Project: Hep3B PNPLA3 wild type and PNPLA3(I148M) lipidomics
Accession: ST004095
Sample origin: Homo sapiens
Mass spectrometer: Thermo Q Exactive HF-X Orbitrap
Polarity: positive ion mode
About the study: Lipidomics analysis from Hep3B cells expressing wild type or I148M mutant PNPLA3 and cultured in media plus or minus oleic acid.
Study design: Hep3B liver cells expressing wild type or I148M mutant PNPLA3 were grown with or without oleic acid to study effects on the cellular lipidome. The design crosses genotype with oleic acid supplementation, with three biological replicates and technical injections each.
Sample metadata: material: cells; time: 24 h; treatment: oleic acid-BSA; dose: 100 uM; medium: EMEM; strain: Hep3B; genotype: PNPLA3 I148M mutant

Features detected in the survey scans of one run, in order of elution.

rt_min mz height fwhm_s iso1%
21.34 1295.146 9.7e5 4 -
21.34 420.318 7.3e5 12 -
21.34 701.582 6.9e5 4 -
21.34 1542.421 6.4e5 9 -
21.34 1373.192 6.0e5 4 -
21.35 987.833 4.0e6 6 79
21.35 1000.892 2.0e6 8 58
21.35 383.330 1.2e6 6 -
21.35 1003.808 1.2e6 5 87
21.35 565.566 9.7e5 13 -
21.35 727.638 7.6e5 6 -
21.35 740.703 6.2e5 9 -
21.35 724.513 5.3e5 8 -
21.37 745.656 7.6e6 13 -
21.37 890.815 4.2e6 4 61
21.37 888.837 2.9e6 4 55
21.37 986.888 2.6e6 7 -
21.37 869.826 1.8e6 4 -
21.37 700.606 1.7e6 32 -
21.37 1846.681 1.3e6 4 -
21.37 977.794 1.0e6 10 -
21.37 1038.909 9.6e5 8 -
21.37 1883.692 8.2e5 7 117
21.37 1058.912 7.8e5 8 102
21.37 940.839 5.6e5 4 -
21.38 1393.249 6.1e6 5 96
21.38 974.872 4.5e6 6 71
21.38 961.818 3.2e6 11 66
21.38 1819.661 2.0e6 4 114
21.38 589.555 1.6e6 6 52
21.38 1619.464 1.6e6 5 149
21.38 617.550 1.4e6 7 -
21.38 747.664 1.2e6 11 -
21.38 1857.678 8.2e5 5 135
21.38 512.300 7.9e5 12 -
21.38 875.789 7.2e5 7 -
21.38 229.708 6.9e5 5 -
21.38 1037.852 6.7e5 4 -
21.38 229.959 5.8e5 4 -
21.40 862.821 7.0e6 5 56
21.40 942.847 4.8e6 5 87
21.40 939.778 4.4e6 5 57
21.40 1419.264 4.0e6 4 119
21.40 1593.448 2.1e6 6 115
21.40 537.535 1.1e6 12 -
21.40 1567.432 1.0e6 7 123
21.40 707.605 1.0e6 13 -
21.40 408.368 8.6e5 10 -
21.40 927.044 8.2e5 5 -
21.40 1831.667 7.8e5 5 121
21.40 928.061 6.2e5 4 -
21.40 239.149 5.7e5 10 -
21.41 723.602 7.5e6 14 51
21.41 619.565 7.3e6 6 46
21.41 876.801 2.7e6 24 -
21.41 666.657 2.2e6 33 -
21.41 1793.647 2.0e6 5 155
21.41 704.630 1.8e6 25 -
21.41 214.468 1.6e6 9 -
21.41 658.510 1.4e6 227 -
21.41 865.805 1.1e6 5 -
21.41 739.577 9.9e5 7 73
21.41 1909.710 7.1e5 5 -
21.41 1079.944 7.1e5 8 99
21.41 910.758 6.6e5 5 -
21.41 911.748 6.4e5 6 -
21.41 716.630 6.2e5 5 -
21.41 223.455 5.3e5 4 -
21.42 948.857 5.4e6 5 64
21.42 913.761 4.5e6 5 59
21.42 591.534 4.1e6 8 39
21.42 563.539 2.1e6 5 44
21.42 967.878 1.7e6 29 -
21.42 614.484 1.6e6 225 40
21.42 367.336 1.3e6 12 -
21.42 584.472 1.2e6 14 -
21.42 893.938 1.1e6 4 -
21.42 702.536 9.3e5 12 -
21.42 886.073 8.3e5 4 -
21.42 786.600 6.9e5 9 -
21.42 566.569 5.4e5 5 -
21.44 996.894 4.7e6 8 83
21.44 836.805 4.3e6 5 64
21.44 1767.632 1.8e6 5 142
21.44 1039.864 1.4e6 6 70
21.44 885.082 1.3e6 5 -
21.44 900.685 1.2e6 5 66
21.44 1303.202 1.1e6 8 122
21.44 703.654 9.8e5 5 -
21.46 1060.926 4.5e6 7 98
21.46 1329.219 1.5e6 8 94
21.46 271.151 8.3e5 8 -
21.46 761.585 5.3e5 5 -
21.47 871.772 7.3e6 4 56
21.47 593.550 4.5e6 6 37
21.47 565.519 3.3e6 4 32
21.47 1265.187 2.4e6 4 -
21.47 887.746 2.0e6 4 73
21.47 923.846 1.4e6 5 -
21.47 381.351 1.2e6 4 -
